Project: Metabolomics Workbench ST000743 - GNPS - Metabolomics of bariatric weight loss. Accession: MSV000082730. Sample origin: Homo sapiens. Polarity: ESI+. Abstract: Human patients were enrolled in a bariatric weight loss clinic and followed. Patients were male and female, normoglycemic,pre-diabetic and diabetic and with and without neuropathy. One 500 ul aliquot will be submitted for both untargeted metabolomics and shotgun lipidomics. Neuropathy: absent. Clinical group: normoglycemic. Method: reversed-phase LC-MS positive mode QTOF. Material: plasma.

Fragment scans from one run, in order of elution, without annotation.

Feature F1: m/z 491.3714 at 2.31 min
88.111 | 12; 211.139 | 14; 229.003 | 24; 239.163 | 69; 267.196 | 20; 275.196 | 21; 295.220 | 16; 373.221 | 19; 378.112 | 19; 431.309 | 13; 431.357 | 60; 435.176 | 53; 473.344 | 35; 491.372 | 1000

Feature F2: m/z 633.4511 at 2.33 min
355.280 | 8; 498.151 | 26; 542.149 | 6; 555.146 | 7; 557.166 | 11; 560.155 | 11; 571.174 | 29; 573.350 | 16; 573.416 | 40; 591.429 | 6; 615.177 | 9; 616.178 | 148; 616.530 | 14; 633.454 | 1000

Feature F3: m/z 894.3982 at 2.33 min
521.137 | 26; 594.166 | 72; 616.175 | 182; 638.158 | 597; 656.177 | 82; 894.397 | 1000

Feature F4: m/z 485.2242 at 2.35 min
223.048 | 132; 241.067 | 48; 271.203 | 34; 279.119 | 59; 297.114 | 29; 305.234 | 34; 324.324 | 197; 327.240 | 27; 373.106 | 21; 383.127 | 19; 427.386 | 130; 429.157 | 341; 450.368 | 41; 485.219 | 1000

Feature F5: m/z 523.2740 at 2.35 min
59.063 | 138; 104.110 | 24; 184.069 | 27; 184.078 | 22; 185.075 | 38; 237.175 | 21; 403.211 | 106; 451.377 | 54; 463.213 | 35; 487.406 | 62; 505.414 | 139; 506.360 | 37; 521.603 | 32; 523.273 | 1000

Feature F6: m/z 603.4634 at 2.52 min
321.210 | 802; 567.408 | 27; 603.469 | 1000

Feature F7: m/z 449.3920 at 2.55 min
59.064 | 1000; 93.075 | 38; 131.084 | 67; 149.034 | 72; 171.149 | 77; 329.194 | 250; 385.347 | 270; 389.219 | 78; 403.364 | 395; 413.344 | 736; 431.336 | 277; 431.370 | 122; 432.309 | 41

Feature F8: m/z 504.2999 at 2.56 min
313.263 | 22; 322.037 | 39; 341.310 | 65; 443.248 | 146; 443.274 | 45; 461.266 | 640; 487.257 | 30; 487.361 | 54; 504.305 | 1000

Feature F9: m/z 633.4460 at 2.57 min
59.062 | 36; 102.129 | 17; 353.203 | 19; 355.207 | 14; 498.137 | 22; 555.147 | 16; 557.170 | 41; 571.180 | 56; 598.403 | 14; 615.160 | 15; 615.454 | 15; 616.176 | 391; 631.450 | 13; 633.445 | 1000

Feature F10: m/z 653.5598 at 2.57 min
59.063 | 83; 371.229 | 38; 393.085 | 30; 525.181 | 56; 581.242 | 377; 637.305 | 974; 653.551 | 1000

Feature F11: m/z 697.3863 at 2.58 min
525.179 | 58; 581.243 | 260; 637.305 | 1000

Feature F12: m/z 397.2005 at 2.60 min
91.055 | 30; 111.046 | 23; 119.087 | 496; 133.068 | 59; 135.078 | 59; 171.113 | 23; 199.109 | 37; 207.094 | 51; 262.292 | 29; 263.127 | 307; 337.174 | 41; 337.203 | 32; 379.289 | 43; 397.198 | 1000

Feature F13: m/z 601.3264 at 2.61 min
59.061 | 21; 71.061 | 196; 89.061 | 40; 133.082 | 26; 177.113 | 72; 243.149 | 16; 301.131 | 18; 321.269 | 40; 541.129 | 72; 541.359 | 32; 583.475 | 108; 592.904 | 63; 592.928 | 107; 601.324 | 1000

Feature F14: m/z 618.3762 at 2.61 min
88.114 | 242; 119.085 | 17; 337.235 | 34; 338.246 | 20; 339.256 | 30; 340.249 | 33; 397.199 | 25; 531.272 | 40; 558.150 | 15; 559.168 | 67; 559.185 | 21; 601.294 | 18; 616.505 | 22; 618.373 | 1000

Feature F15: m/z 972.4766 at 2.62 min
581.240 | 126; 637.305 | 1000; 638.310 | 43; 654.332 | 331; 972.479 | 327

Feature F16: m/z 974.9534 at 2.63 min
581.240 | 136; 637.303 | 1000; 638.309 | 103; 639.312 | 31; 654.331 | 214; 659.287 | 731; 660.290 | 40; 966.448 | 40; 974.958 | 986

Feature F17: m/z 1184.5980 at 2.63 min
397.204 | 48; 411.180 | 32; 531.274 | 1000; 548.300 | 128; 637.299 | 81; 654.332 | 33; 1184.599 | 571

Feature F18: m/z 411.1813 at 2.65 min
59.062 | 106; 95.090 | 90; 133.063 | 509; 135.071 | 107; 195.126 | 123; 196.126 | 154; 309.209 | 200; 310.218 | 1000; 351.205 | 103; 370.231 | 191; 393.290 | 175; 393.371 | 251; 394.330 | 336; 411.180 | 969

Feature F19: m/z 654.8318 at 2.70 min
337.024 | 36; 393.085 | 39; 525.179 | 111; 581.242 | 431; 582.244 | 110; 637.304 | 1000; 638.307 | 349

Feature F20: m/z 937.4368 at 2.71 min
301.140 | 330; 659.285 | 882; 937.437 | 1000

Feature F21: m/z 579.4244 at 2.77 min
133.086 | 34; 301.141 | 1000; 561.487 | 77; 570.911 | 88; 579.426 | 561

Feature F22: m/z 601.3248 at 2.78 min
59.062 | 20; 71.062 | 264; 133.087 | 37; 177.111 | 67; 323.283 | 51; 416.257 | 32; 416.375 | 21; 541.368 | 52; 547.340 | 22; 583.450 | 26; 583.469 | 81; 584.390 | 122; 592.924 | 125; 601.331 | 1000

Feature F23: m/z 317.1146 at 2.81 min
59.060 | 12; 71.088 | 21; 145.098 | 15; 147.113 | 11; 161.126 | 12; 195.170 | 17; 245.223 | 46; 256.966 | 128; 263.240 | 56; 281.250 | 162; 282.246 | 73; 299.259 | 51; 300.279 | 60; 317.116 | 1000

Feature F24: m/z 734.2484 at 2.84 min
616.178 | 1000; 638.161 | 52; 674.227 | 214; 734.251 | 119

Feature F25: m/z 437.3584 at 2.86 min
59.062 | 54; 160.993 | 98; 217.051 | 116; 256.962 | 62; 261.045 | 266; 377.060 | 50; 377.127 | 753; 377.193 | 37; 377.207 | 50; 395.154 | 140; 402.332 | 39; 419.369 | 39; 419.386 | 53; 437.363 | 1000

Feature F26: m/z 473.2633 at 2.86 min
59.062 | 126; 88.118 | 7; 413.253 | 8; 413.279 | 32; 471.743 | 17; 473.264 | 1000

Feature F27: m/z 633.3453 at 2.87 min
59.063 | 138; 102.131 | 36; 498.156 | 129; 555.142 | 52; 556.164 | 41; 557.153 | 31; 560.149 | 48; 571.176 | 250; 615.168 | 77; 616.175 | 1000; 633.344 | 911

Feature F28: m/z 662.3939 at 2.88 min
88.113 | 123; 132.137 | 64; 184.076 | 19; 301.125 | 10; 301.141 | 10; 383.328 | 23; 602.233 | 43; 602.300 | 16; 602.345 | 14; 616.180 | 15; 617.183 | 40; 627.420 | 15; 627.482 | 10; 662.394 | 1000

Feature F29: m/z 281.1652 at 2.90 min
121.029 | 39; 122.033 | 33; 123.038 | 31; 149.023 | 573; 150.026 | 789; 151.028 | 1000; 205.084 | 39; 206.088 | 105; 207.091 | 185; 263.234 | 32; 281.165 | 285

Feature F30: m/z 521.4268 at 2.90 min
184.087 | 145; 223.165 | 200; 279.236 | 134; 280.243 | 134; 349.318 | 200; 391.345 | 318; 391.369 | 212; 443.337 | 507; 461.224 | 172; 486.418 | 177; 503.408 | 592; 503.446 | 180; 504.404 | 1000; 519.773 | 122

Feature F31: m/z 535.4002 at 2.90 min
59.063 | 19; 119.086 | 52; 133.084 | 33; 177.117 | 59; 377.101 | 19; 398.050 | 39; 434.148 | 21; 499.364 | 44; 499.441 | 72; 499.461 | 22; 517.454 | 45; 518.430 | 34; 526.887 | 215; 535.399 | 1000

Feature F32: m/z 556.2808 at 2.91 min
159.080 | 122; 175.015 | 33; 231.076 | 45; 357.067 | 50; 371.102 | 32; 373.104 | 69; 483.188 | 78; 539.157 | 34; 539.254 | 1000; 556.280 | 156

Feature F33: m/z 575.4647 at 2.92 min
149.021 | 91; 150.027 | 47; 205.086 | 62; 206.091 | 41; 279.158 | 154; 280.162 | 125; 389.353 | 57; 403.353 | 52; 433.152 | 149; 445.343 | 36; 515.334 | 76; 539.446 | 48; 557.459 | 261; 575.466 | 1000

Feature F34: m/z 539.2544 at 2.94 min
107.052 | 25; 131.087 | 28; 159.080 | 202; 175.015 | 62; 184.075 | 43; 231.078 | 41; 253.123 | 20; 261.110 | 32; 483.191 | 130; 504.426 | 27; 521.424 | 26; 522.338 | 19; 522.434 | 62; 539.255 | 1000

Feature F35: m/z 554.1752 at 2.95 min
207.029 | 76; 223.063 | 202; 266.999 | 154; 281.050 | 191; 297.079 | 52; 355.070 | 604; 371.100 | 1000; 420.186 | 78; 519.143 | 70; 537.144 | 92; 537.437 | 121; 554.174 | 300

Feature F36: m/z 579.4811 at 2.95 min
301.141 | 1000; 561.489 | 72

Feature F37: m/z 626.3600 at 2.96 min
88.112 | 147; 167.067 | 31; 369.346 | 18; 433.363 | 121; 566.355 | 13; 591.418 | 28; 609.238 | 10; 609.284 | 10; 609.404 | 30; 609.420 | 17; 609.446 | 13; 609.487 | 10; 609.515 | 10; 626.360 | 1000

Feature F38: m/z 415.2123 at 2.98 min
89.120 | 34; 91.059 | 51; 119.085 | 1000; 132.140 | 41; 133.060 | 123; 149.134 | 44; 281.139 | 179; 295.196 | 291; 302.137 | 93; 333.274 | 65; 348.307 | 133; 380.352 | 139

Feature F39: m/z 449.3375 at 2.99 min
59.064 | 302; 403.353 | 18; 414.343 | 9; 431.361 | 38; 431.388 | 9; 449.338 | 1000

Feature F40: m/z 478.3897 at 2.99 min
88.073 | 28; 88.114 | 716; 443.387 | 32; 460.236 | 24; 478.387 | 1000

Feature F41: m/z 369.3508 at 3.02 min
88.111 | 39; 93.072 | 28; 109.104 | 39; 147.116 | 92; 149.130 | 58; 161.135 | 30; 245.226 | 28; 249.040 | 28; 266.977 | 29; 288.167 | 30; 301.136 | 51; 309.207 | 47; 327.085 | 64; 369.351 | 1000

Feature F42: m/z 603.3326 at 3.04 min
59.062 | 37; 86.070 | 6; 229.007 | 13; 305.277 | 14; 323.275 | 92; 435.171 | 117; 543.356 | 21; 543.382 | 15; 545.270 | 32; 545.289 | 10; 571.452 | 11; 585.474 | 30; 585.516 | 9; 603.333 | 1000

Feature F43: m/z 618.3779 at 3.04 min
88.113 | 265; 184.073 | 41; 337.231 | 41; 338.238 | 34; 455.338 | 21; 527.174 | 32; 531.274 | 56; 545.141 | 25; 545.283 | 21; 558.167 | 47; 559.167 | 237; 573.329 | 21; 616.218 | 20; 618.378 | 1000

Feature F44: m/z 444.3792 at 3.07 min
59.063 | 231; 149.142 | 66; 185.119 | 69; 283.263 | 46; 310.211 | 127; 324.232 | 49; 363.371 | 52; 381.377 | 362; 408.392 | 76; 409.359 | 236; 409.378 | 177; 427.339 | 119; 427.385 | 63; 444.383 | 1000

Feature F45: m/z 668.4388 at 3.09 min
59.062 | 578; 71.062 | 230; 309.207 | 182; 310.200 | 345; 324.228 | 765; 369.351 | 419; 564.239 | 233; 608.192 | 538; 632.157 | 1000; 632.173 | 274; 632.189 | 411; 650.147 | 556; 650.415 | 278; 651.299 | 334

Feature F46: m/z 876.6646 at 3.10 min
177.111 | 13; 184.071 | 8; 577.521 | 80; 598.385 | 11; 603.529 | 9; 603.549 | 50; 693.500 | 12; 772.511 | 6; 794.492 | 13; 817.421 | 10; 859.517 | 23; 859.625 | 28; 859.662 | 27; 876.662 | 1000

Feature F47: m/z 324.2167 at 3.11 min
98.978 | 68; 131.077 | 315; 149.022 | 1000; 205.078 | 49; 205.095 | 148; 242.247 | 321; 279.090 | 115; 279.155 | 229; 279.166 | 672; 279.175 | 115; 282.136 | 115; 289.158 | 292

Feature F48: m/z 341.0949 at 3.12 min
57.074 | 31; 165.074 | 79; 229.048 | 112; 247.054 | 52; 267.234 | 67; 296.950 | 57; 299.253 | 57; 309.282 | 43; 323.183 | 44; 323.232 | 1000

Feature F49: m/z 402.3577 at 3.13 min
129.056 | 23; 156.133 | 20; 171.100 | 22; 174.148 | 120; 269.247 | 108; 301.120 | 15; 301.147 | 66; 331.234 | 21; 342.112 | 16; 367.315 | 27; 367.325 | 21; 385.297 | 17; 385.333 | 117; 402.357 | 1000

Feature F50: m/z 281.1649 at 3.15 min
121.029 | 35; 122.033 | 30; 123.035 | 35; 149.022 | 540; 150.027 | 757; 151.028 | 1000; 205.088 | 46; 206.088 | 87; 207.092 | 168; 281.167 | 218

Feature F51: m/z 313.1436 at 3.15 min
91.054 | 658; 149.023 | 1000; 205.088 | 326; 239.068 | 40; 271.266 | 34; 281.250 | 86; 295.204 | 97; 313.145 | 729

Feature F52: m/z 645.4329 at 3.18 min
301.075 | 65; 301.141 | 1000; 367.282 | 120; 367.299 | 33; 585.375 | 35; 585.410 | 35; 645.438 | 420

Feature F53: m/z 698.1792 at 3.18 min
521.141 | 140; 550.185 | 31; 594.167 | 176; 638.155 | 1000; 638.297 | 45; 656.171 | 140; 698.182 | 615

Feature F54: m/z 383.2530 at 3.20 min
301.142 | 44; 323.225 | 958; 341.234 | 37; 383.253 | 1000

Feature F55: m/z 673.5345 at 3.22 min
329.244 | 1000; 367.281 | 199; 389.266 | 61; 613.500 | 58; 673.534 | 879

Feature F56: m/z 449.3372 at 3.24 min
59.063 | 368; 104.993 | 16; 307.247 | 25; 315.226 | 18; 367.281 | 243; 389.259 | 116; 431.351 | 17; 449.337 | 1000

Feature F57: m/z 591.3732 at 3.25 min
59.063 | 124; 277.217 | 162; 301.140 | 360; 307.261 | 952; 337.236 | 320; 412.178 | 83; 527.480 | 94; 533.350 | 352; 555.477 | 296; 556.452 | 127; 573.481 | 1000; 574.357 | 147; 574.402 | 111; 574.444 | 154

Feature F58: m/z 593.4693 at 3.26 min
279.229 | 14; 297.247 | 9; 321.239 | 9; 339.250 | 38; 363.172 | 15; 419.243 | 9; 522.432 | 13; 533.304 | 8; 540.441 | 10; 558.459 | 73; 575.472 | 51; 576.347 | 17; 576.469 | 100; 593.475 | 1000

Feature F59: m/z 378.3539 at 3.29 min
71.088 | 86; 89.053 | 53; 100.112 | 576; 151.097 | 293; 179.125 | 151; 217.055 | 66; 257.973 | 54; 297.005 | 78; 337.275 | 93; 343.237 | 63; 361.269 | 86; 361.334 | 1000; 361.361 | 86; 378.356 | 561

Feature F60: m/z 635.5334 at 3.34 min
59.064 | 97; 292.243 | 21; 329.245 | 37; 355.214 | 109; 500.176 | 63; 553.248 | 29; 559.153 | 10; 575.329 | 10; 617.157 | 15; 618.184 | 169; 618.346 | 20; 635.534 | 1000

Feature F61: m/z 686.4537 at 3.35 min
149.023 | 252; 167.033 | 57; 205.085 | 80; 261.155 | 31; 279.160 | 333; 391.283 | 1000; 408.307 | 50

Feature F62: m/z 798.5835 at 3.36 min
149.023 | 132; 167.032 | 36; 279.158 | 58; 391.283 | 1000; 408.306 | 43; 798.579 | 292

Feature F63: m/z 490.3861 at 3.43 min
83.088 | 16; 88.115 | 14; 100.113 | 310; 149.020 | 15; 217.109 | 23; 313.275 | 133; 315.282 | 13; 427.963 | 15; 432.389 | 15; 441.322 | 50; 455.341 | 307; 455.419 | 15; 473.342 | 20; 490.387 | 1000

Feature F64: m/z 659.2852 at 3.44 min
89.060 | 28; 133.087 | 49; 177.112 | 44; 341.340 | 21; 353.216 | 19; 385.374 | 16; 397.241 | 14; 524.842 | 13; 618.180 | 48; 618.211 | 26; 642.434 | 11; 650.962 | 155; 657.374 | 11; 659.294 | 1000

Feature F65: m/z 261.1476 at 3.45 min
59.062 | 90; 98.978 | 1000; 99.980 | 467; 141.001 | 694; 158.996 | 74; 159.027 | 295; 159.994 | 222; 160.007 | 222; 160.033 | 554; 201.069 | 579; 220.059 | 87

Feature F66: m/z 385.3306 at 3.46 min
55.066 | 16; 59.062 | 41; 67.058 | 7; 83.089 | 8; 88.118 | 8; 101.059 | 13; 249.255 | 27; 303.156 | 44; 367.314 | 90; 368.323 | 65; 368.355 | 33; 368.376 | 118; 368.418 | 16; 385.333 | 1000

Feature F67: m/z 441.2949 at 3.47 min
59.063 | 51; 74.104 | 23; 274.923 | 34; 323.221 | 24; 381.124 | 40; 383.301 | 13; 400.270 | 54; 406.356 | 14; 406.387 | 177; 424.385 | 140; 441.293 | 1000

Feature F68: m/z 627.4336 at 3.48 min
59.062 | 73; 237.076 | 31; 301.144 | 28; 349.284 | 15; 413.260 | 109; 557.162 | 29; 567.260 | 87; 567.365 | 77; 567.391 | 29; 609.433 | 30; 616.201 | 10; 627.432 | 1000

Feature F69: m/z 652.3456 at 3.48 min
88.113 | 178; 592.388 | 30; 635.370 | 61; 652.344 | 1000

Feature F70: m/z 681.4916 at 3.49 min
133.082 | 40; 219.176 | 33; 341.335 | 45; 552.317 | 38; 561.381 | 77; 608.404 | 50; 621.172 | 30; 621.427 | 71; 621.455 | 51; 623.399 | 41; 664.420 | 53; 664.460 | 105; 672.974 | 111; 681.496 | 1000

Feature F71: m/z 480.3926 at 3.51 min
88.113 | 1000; 89.066 | 39; 89.116 | 350; 133.088 | 80; 167.995 | 205; 239.150 | 60; 399.364 | 46; 445.364 | 201; 445.392 | 36; 462.228 | 37; 462.252 | 94; 462.413 | 60; 463.308 | 80; 463.403 | 869

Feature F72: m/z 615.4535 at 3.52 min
89.060 | 18; 133.085 | 34; 177.112 | 25; 221.138 | 14; 281.249 | 18; 282.250 | 14; 341.343 | 9; 385.372 | 11; 480.800 | 10; 556.169 | 15; 598.516 | 17; 606.941 | 139; 613.488 | 9; 615.454 | 1000

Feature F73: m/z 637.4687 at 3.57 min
59.063 | 15; 89.061 | 13; 133.086 | 29; 177.112 | 19; 221.138 | 8; 341.347 | 9; 385.365 | 11; 525.187 | 9; 577.221 | 9; 577.364 | 15; 581.241 | 72; 628.953 | 94; 635.425 | 7; 637.466 | 1000

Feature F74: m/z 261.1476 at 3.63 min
98.976 | 1000; 99.979 | 197; 99.990 | 98; 140.002 | 388; 141.002 | 390; 159.006 | 165; 159.034 | 83; 160.040 | 284; 201.017 | 93; 220.091 | 97

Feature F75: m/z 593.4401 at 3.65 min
89.059 | 29; 177.117 | 87; 221.139 | 31; 277.210 | 43; 280.242 | 26; 341.341 | 38; 385.362 | 31; 533.341 | 36; 533.353 | 60; 558.442 | 37; 575.490 | 56; 576.474 | 119; 584.931 | 113; 593.441 | 1000

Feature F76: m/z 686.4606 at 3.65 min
149.024 | 281; 167.033 | 59; 205.085 | 68; 261.144 | 39; 279.158 | 336; 391.284 | 1000; 686.468 | 116

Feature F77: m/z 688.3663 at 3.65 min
149.021 | 70; 167.040 | 55; 285.169 | 66; 391.283 | 231; 392.277 | 62; 392.299 | 126; 393.287 | 131; 431.227 | 296; 503.301 | 61; 511.253 | 68; 551.264 | 98; 551.296 | 360; 671.343 | 639; 688.375 | 1000

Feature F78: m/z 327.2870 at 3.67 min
59.066 | 118; 77.044 | 108; 98.986 | 1000; 152.061 | 358; 174.991 | 400; 215.021 | 180; 233.033 | 94; 250.987 | 190; 251.002 | 243; 251.048 | 356; 275.275 | 136; 309.282 | 486; 310.311 | 108; 327.284 | 846

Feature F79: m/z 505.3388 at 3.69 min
59.063 | 161; 89.059 | 74; 133.084 | 115; 177.112 | 87; 221.137 | 28; 265.165 | 69; 353.216 | 56; 362.221 | 103; 385.365 | 49; 445.372 | 27; 447.385 | 75; 488.383 | 55; 496.874 | 546; 505.342 | 1000

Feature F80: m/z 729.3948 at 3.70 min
59.062 | 35; 184.070 | 26; 339.196 | 14; 392.284 | 12; 523.275 | 14; 546.463 | 14; 613.491 | 15; 616.134 | 15; 616.164 | 53; 616.197 | 32; 669.146 | 27; 669.337 | 48; 670.483 | 21; 729.392 | 1000

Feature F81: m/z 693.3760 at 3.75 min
59.063 | 28; 301.141 | 25; 302.143 | 27; 303.146 | 16; 413.267 | 49; 414.268 | 103; 415.274 | 103; 633.171 | 28; 633.305 | 5; 633.421 | 6; 691.167 | 7; 693.376 | 1000

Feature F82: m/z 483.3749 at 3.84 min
59.062 | 18; 88.111 | 35; 89.061 | 82; 133.084 | 89; 155.093 | 17; 265.160 | 23; 309.203 | 33; 340.208 | 111; 348.729 | 17; 448.417 | 30; 466.344 | 20; 466.436 | 81; 474.859 | 452; 483.372 | 1000

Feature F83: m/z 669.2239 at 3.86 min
59.063 | 132; 279.091 | 29; 279.123 | 23; 413.264 | 23; 609.246 | 14; 609.369 | 10; 609.440 | 20; 616.157 | 49; 616.186 | 74; 652.168 | 18; 652.179 | 25; 652.321 | 11; 652.381 | 51; 669.218 | 1000

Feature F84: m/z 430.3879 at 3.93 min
95.087 | 6; 156.142 | 10; 174.147 | 38; 297.278 | 186; 377.380 | 22; 395.348 | 10; 395.389 | 65; 412.370 | 6; 413.362 | 13; 430.386 | 1000

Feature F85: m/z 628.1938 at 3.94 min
207.031 | 47; 223.064 | 204; 266.997 | 161; 281.051 | 162; 297.082 | 76; 341.018 | 173; 355.070 | 811; 371.100 | 1000; 429.086 | 150; 445.121 | 299; 593.161 | 94; 611.166 | 62; 628.193 | 818

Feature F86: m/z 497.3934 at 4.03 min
59.062 | 209; 270.272 | 13; 377.130 | 40; 415.260 | 17; 415.281 | 16; 420.368 | 36; 434.411 | 16; 437.301 | 14; 462.347 | 13; 479.339 | 17; 479.395 | 22; 480.379 | 48; 480.420 | 35; 497.395 | 1000

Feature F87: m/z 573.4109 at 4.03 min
59.065 | 100; 161.130 | 38; 161.140 | 41; 280.241 | 38; 295.223 | 45; 418.403 | 40; 439.253 | 40; 464.417 | 109; 520.434 | 67; 520.485 | 49; 538.501 | 84; 556.441 | 56; 556.470 | 146; 573.408 | 1000

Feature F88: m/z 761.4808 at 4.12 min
179.106 | 31; 184.073 | 42; 219.173 | 521; 688.391 | 24; 701.400 | 22; 743.540 | 26; 744.453 | 64; 761.483 | 1000

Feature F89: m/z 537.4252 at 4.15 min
59.063 | 129; 151.070 | 6; 477.345 | 11; 504.123 | 9; 504.236 | 6; 537.423 | 1000

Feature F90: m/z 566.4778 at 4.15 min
88.114 | 105; 147.116 | 34; 243.213 | 38; 369.351 | 1000; 548.366 | 64

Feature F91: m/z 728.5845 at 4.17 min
89.060 | 8; 113.138 | 7; 133.084 | 9; 149.018 | 8; 219.174 | 109; 279.157 | 8; 338.340 | 14; 391.284 | 31; 711.336 | 7; 711.396 | 33; 711.492 | 10; 711.529 | 17; 711.563 | 96; 728.586 | 1000
